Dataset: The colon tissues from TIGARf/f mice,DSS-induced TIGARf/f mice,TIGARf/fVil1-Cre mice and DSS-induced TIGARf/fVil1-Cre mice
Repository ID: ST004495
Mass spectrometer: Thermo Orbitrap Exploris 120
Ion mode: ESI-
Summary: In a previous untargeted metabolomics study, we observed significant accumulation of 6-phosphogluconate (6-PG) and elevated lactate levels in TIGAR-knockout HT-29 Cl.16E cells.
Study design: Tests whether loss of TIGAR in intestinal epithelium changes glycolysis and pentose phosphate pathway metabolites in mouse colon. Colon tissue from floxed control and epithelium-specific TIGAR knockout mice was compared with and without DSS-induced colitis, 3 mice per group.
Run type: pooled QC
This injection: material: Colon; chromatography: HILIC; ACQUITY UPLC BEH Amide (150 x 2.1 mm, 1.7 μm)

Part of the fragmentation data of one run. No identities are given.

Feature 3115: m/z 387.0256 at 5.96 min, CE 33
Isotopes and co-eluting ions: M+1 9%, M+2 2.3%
ProductMz,norm. int.
59.0139,782
140.9966,17
141.0170,999
184.8895,14
201.0712,25
202.0788,502
202.1030,18
203.0868,222
223.0199,225
304.9387,15
305.0235,220

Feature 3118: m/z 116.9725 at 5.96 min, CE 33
ProductMz,norm. int.
59.0139,769
71.0139,460
90.0099,491
99.9258,999
116.9724,370

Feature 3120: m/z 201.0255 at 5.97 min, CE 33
ProductMz,norm. int.
53.9364,17
59.0138,999
61.9884,37
157.0357,34
159.0145,41
175.1203,18
201.0255,609

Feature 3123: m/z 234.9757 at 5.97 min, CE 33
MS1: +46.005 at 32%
ProductMz,norm. int.
54.0485,29
59.0138,854
131.9732,50
175.9625,70
201.0708,78
202.0788,999
202.1029,32
203.0861,512
216.9117,34
234.9751,258

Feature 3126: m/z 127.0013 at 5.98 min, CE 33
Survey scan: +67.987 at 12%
ProductMz,norm. int.
59.0139,999
97.9649,28
97.9739,27
127.0019,297

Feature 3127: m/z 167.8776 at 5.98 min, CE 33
ProductMz,norm. int.
57.9467,73
83.0252,114
167.8775,999

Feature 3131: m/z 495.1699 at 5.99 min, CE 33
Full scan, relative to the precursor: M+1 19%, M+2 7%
ProductMz,norm. int.
59.0139,59
61.9884,849
177.0215,26
201.0705,85
202.0788,999
203.0865,445
439.3798,29
495.1697,61

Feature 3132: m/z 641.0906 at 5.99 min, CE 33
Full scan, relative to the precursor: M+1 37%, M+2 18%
ProductMz,norm. int.
94.9969,155
105.0181,36
173.0255,56
201.0717,49
202.0542,39
202.0788,999
202.1033,37
203.0867,489
328.6781,29
543.0536,333
641.0888,81

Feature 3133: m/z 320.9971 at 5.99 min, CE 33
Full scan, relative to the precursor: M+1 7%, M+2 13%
ProductMz,norm. int.
59.0138,277
134.9325,26
141.0170,307
201.0700,30
202.0788,999
203.0865,444
223.0198,35

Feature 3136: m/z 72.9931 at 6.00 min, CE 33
ProductMz,norm. int.
56.5133,47
72.9930,999

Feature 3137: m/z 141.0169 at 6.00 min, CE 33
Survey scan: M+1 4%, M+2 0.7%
ProductMz,norm. int.
59.0138,999
141.0170,84

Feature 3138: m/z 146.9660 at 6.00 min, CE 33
ProductMz,norm. int.
61.9883,999
146.9659,120

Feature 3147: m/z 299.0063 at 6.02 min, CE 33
ProductMz,norm. int.
59.0138,432
132.9823,28
152.1348,26
174.9920,136
201.0711,63
202.0788,860
202.1030,33
203.0861,428
203.8606,25
217.0031,999

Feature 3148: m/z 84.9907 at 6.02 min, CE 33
ProductMz,norm. int.
57.9935,74
84.9908,999

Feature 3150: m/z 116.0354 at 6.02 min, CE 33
ProductMz,norm. int.
72.0456,556
98.0247,999
99.9662,109
116.0356,912

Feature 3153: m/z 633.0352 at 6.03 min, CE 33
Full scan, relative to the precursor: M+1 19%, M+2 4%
ProductMz,norm. int.
59.0139,657
141.0171,999
202.0788,71
203.0864,34
223.0202,161
305.0233,304
387.0259,307
469.0290,302
551.0325,68

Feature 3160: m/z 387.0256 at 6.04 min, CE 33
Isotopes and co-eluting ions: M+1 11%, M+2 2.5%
ProductMz,norm. int.
59.0138,644
141.0169,999
202.0788,85
203.0862,45
223.0199,254
305.0229,229
387.0248,11

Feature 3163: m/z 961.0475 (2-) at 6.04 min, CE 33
ProductMz,norm. int.
59.0138,409
70.3382,14
141.0168,999
202.0788,70
203.0862,33
223.0198,247
305.0228,434
387.0253,197
469.0279,87
551.0309,77
633.0341,293
715.0377,155
797.0410,158
879.0450,15

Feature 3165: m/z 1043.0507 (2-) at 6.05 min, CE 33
ProductMz,norm. int.
59.0138,411
141.0168,999
202.0788,46
203.0866,20
223.0198,230
305.0228,464
387.0253,285
469.0280,77
551.0316,71
633.0341,72
715.0375,202
797.0413,60
879.0427,47

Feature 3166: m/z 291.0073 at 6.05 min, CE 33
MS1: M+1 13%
ProductMz,norm. int.
58.9486,12
59.0138,675
93.0500,11
127.0013,999
141.0169,496
201.0714,19
202.0788,230
203.0871,100
209.0039,100
223.0204,25

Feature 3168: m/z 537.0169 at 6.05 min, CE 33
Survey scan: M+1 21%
ProductMz,norm. int.
55.9864,12
59.0139,863
63.8976,11
80.0164,13
127.0013,786
128.0926,13
141.0170,999
201.0706,12
202.0788,268
203.0863,127
209.0041,183
223.0201,147
230.7386,13
291.0075,376
291.0487,16
305.0229,202
322.7697,12
337.1694,13
339.0582,12
373.0100,640
373.0722,17
387.0252,202
388.4479,13
455.0134,125

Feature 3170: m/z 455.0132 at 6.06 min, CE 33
ProductMz,norm. int.
59.0139,827
80.1127,15
112.9711,13
124.9290,13
127.0014,965
130.9057,13
141.0171,999
201.0724,14
202.0788,299
203.0867,141
209.0042,171
223.0208,95
291.0078,577
291.0498,24
305.0233,172
342.2528,16
373.0103,283
387.0252,50

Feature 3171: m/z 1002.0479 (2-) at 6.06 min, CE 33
ProductMz,norm. int.
59.0139,475
65.6784,12
102.0378,11
140.9800,10
140.9969,15
141.0171,999
142.0204,25
202.0788,184
203.0868,90
223.0200,148
224.0244,15
246.9824,12
305.0233,343
305.0679,17
306.0280,14
387.0259,270
388.0318,20
469.0283,128
470.0338,10
551.0332,80
633.0350,80
715.0427,60
797.0392,36
1045.0636,12
1648.6232,10
1899.4434,11

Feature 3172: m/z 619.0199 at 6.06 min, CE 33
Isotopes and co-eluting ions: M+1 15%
ProductMz,norm. int.
59.0138,919
99.9882,18
127.0012,767
141.0169,999
202.0788,337
203.0861,143
209.0033,94
223.0201,133
223.1786,17
279.7990,16
291.0069,383
305.0232,246
372.9545,32
373.0101,401
387.0244,208
455.0128,478
469.0273,138
489.2369,19
537.0150,124
619.0169,19

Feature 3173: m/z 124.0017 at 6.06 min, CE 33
ProductMz,norm. int.
59.0139,450
79.9574,757
124.0015,999

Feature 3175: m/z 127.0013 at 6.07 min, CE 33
ProductMz,norm. int.
59.0138,999
61.9884,19
127.0014,262

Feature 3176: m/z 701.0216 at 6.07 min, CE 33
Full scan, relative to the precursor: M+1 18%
ProductMz,norm. int.
59.0138,683
127.0013,588
141.0168,999
200.9464,18
201.0704,23
202.0788,392
203.0863,174
209.0043,111
223.0207,132
260.1693,17
291.0093,112
305.0233,99
373.0098,349
387.0249,255
455.0127,295
469.0282,88
519.3763,18
537.0159,423
551.0339,82
619.0184,129

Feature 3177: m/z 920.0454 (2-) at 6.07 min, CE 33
ProductMz,norm. int.
59.0138,487
60.4228,24
65.1452,25
82.9780,21
121.2295,25
141.0169,999
154.0692,22
201.0698,22
202.0788,539
202.0999,19
203.0862,255
204.6166,24
223.0191,181
305.0229,307
340.6328,25
387.0250,229
469.0312,89
522.6621,27
551.0288,81
633.0345,97
654.2021,23
715.0350,70

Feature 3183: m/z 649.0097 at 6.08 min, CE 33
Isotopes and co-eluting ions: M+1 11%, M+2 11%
ProductMz,norm. int.
59.0139,596
140.9967,16
141.0170,999
202.0788,222
203.0864,124
223.0201,147
305.0232,258
387.0258,372
403.0000,22
412.8168,12
469.0293,201
485.0027,49
489.8630,13
535.0812,12
551.0314,76
566.9969,12

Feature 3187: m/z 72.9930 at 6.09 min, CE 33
ProductMz,norm. int.
69.8869,106
72.9932,999

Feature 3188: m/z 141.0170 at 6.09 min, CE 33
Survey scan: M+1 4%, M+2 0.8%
ProductMz,norm. int.
59.0138,999
141.0169,69

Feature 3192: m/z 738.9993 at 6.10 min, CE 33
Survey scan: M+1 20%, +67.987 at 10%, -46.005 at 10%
ProductMz,norm. int.
59.0138,641
61.9885,25
63.8892,33
87.8914,24
141.0170,773
164.9798,23
182.9885,48
202.0788,542
203.0864,253
246.9811,670
270.9456,25
328.9845,999
342.9298,22
387.9428,25
410.9871,341
492.9897,207
574.9925,494
576.2499,23
656.9958,503
738.9998,77

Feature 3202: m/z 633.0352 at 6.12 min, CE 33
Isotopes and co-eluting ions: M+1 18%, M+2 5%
ProductMz,norm. int.
59.0138,678
141.0169,999
202.0788,112
203.0863,50
223.0199,135
305.0229,306
387.0255,349
469.0287,326
469.1154,11
551.0339,76

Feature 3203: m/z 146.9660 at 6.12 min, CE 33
ProductMz,norm. int.
61.9883,999
119.0237,17
146.9660,114

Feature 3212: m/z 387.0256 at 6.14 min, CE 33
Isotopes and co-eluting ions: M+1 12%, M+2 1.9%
ProductMz,norm. int.
59.0138,751
141.0170,999
201.0710,12
202.0788,152
203.0862,67
223.0200,245
305.0230,203

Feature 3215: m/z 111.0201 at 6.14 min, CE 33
ProductMz,norm. int.
63.6099,43
73.7233,43
79.3627,45
83.2072,43
111.0200,999

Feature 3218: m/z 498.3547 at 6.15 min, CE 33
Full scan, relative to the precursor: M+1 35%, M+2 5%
ProductMz,norm. int.
59.0136,26
61.9884,999
67.9992,26
108.8900,27
201.0709,30
202.0543,32
202.0788,918
202.1036,34
203.0867,398

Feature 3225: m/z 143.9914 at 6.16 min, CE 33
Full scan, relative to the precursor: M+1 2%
ProductMz,norm. int.
61.9883,999
143.9913,28

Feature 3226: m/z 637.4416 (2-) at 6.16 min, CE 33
ProductMz,norm. int.
50.0854,19
53.0685,18
70.8278,48
70.8835,22
73.6046,20
76.2674,21
81.0345,33
83.0499,86
104.7095,17
121.1721,20
201.0698,35
202.0788,601
203.0866,263
346.2931,19
367.0171,20
499.9841,21
637.4417,999
851.6568,23
873.9510,21
874.1677,20

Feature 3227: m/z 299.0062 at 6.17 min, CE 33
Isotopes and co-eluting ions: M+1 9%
ProductMz,norm. int.
59.0138,462
174.9925,157
201.0718,78
202.0788,844
203.0867,517
216.9764,43
217.0031,999
235.9461,30
299.0063,35
